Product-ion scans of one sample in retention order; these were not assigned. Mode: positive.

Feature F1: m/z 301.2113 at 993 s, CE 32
301.210:100;287.931:2;245.078:3;240.231:3;217.894:4;
216.891:3;215.911:4;214.907:3;212.134:3;201.895:4;
200.889:4;199.885:4;184.887:2;142.095:3

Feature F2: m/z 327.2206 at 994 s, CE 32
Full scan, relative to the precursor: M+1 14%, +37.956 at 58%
313.205:100;295.194:42;174.992:10;98.984:34;80.948:4

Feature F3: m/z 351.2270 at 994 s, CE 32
351.225:76;340.964:13;323.951:10;322.956:100;304.943:80;
274.980:17;230.869:10;220.884:75;219.874:14;218.868:76;
203.879:15;202.873:76;201.866:12;84.938:11

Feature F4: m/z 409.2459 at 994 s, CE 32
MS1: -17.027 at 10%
349.184:43;345.195:14;331.177:100;313.168:70;251.180:19;
237.163:16;195.066:14;189.005:34;174.990:25;173.011:29;
170.996:22;158.995:26;131.000:14;81.018:16

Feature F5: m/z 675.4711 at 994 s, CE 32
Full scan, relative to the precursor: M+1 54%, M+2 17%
617.512:14;409.207:3;80.948:100

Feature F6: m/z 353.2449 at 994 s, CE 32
324.952:100;321.210:36;306.946:66;274.981:33;270.280:30;
266.982:54;222.880:42;220.868:34;204.872:36;190.810:24;
183.063:24;139.015:21;80.948:69

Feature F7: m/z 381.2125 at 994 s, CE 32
381.297:100;381.067:1

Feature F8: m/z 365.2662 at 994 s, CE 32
337.935:16;336.931:100;318.919:24;291.289:9;230.866:8;
220.884:31;219.872:12;218.868:64;203.877:6;202.874:30;
200.859:8;191.001:11;99.063:57;81.052:11

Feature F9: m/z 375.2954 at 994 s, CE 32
347.188:16;343.194:11;333.259:5;329.178:100;315.238:6;
311.165:44;309.150:23;307.136:12;303.231:18;57.070:3

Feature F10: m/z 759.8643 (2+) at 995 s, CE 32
920.829:5;757.867:13;600.884:5;599.892:16;598.891:53;
597.902:5;596.897:9;584.900:6;453.931:6;439.915:18;
435.920:5;405.873:6;185.077:11;184.074:100

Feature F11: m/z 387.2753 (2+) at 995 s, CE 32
434.245:32;433.247:47;254.646:27;254.145:79;242.021:32;
241.022:100;208.996:38;109.101:30;97.101:24;95.086:48;
85.101:37;81.070:28;71.086:55;57.070:58

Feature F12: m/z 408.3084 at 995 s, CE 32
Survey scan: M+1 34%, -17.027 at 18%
338.846:18;302.830:20;250.178:77;236.164:35;218.864:19;
178.120:18;164.106:21;150.089:17;113.009:17;94.028:36;
81.019:100

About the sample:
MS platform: Thermo Q Exactive HF-X Orbitrap
Study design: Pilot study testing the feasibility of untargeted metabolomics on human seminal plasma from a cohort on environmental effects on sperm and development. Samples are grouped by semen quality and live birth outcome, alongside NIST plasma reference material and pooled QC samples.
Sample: run type: pooled QC; chromatography: Reversed phase; Acquity UPLC HSS T3 C18 (100 x 2.1mm, 1.8um); material: Seminal plasma
Title: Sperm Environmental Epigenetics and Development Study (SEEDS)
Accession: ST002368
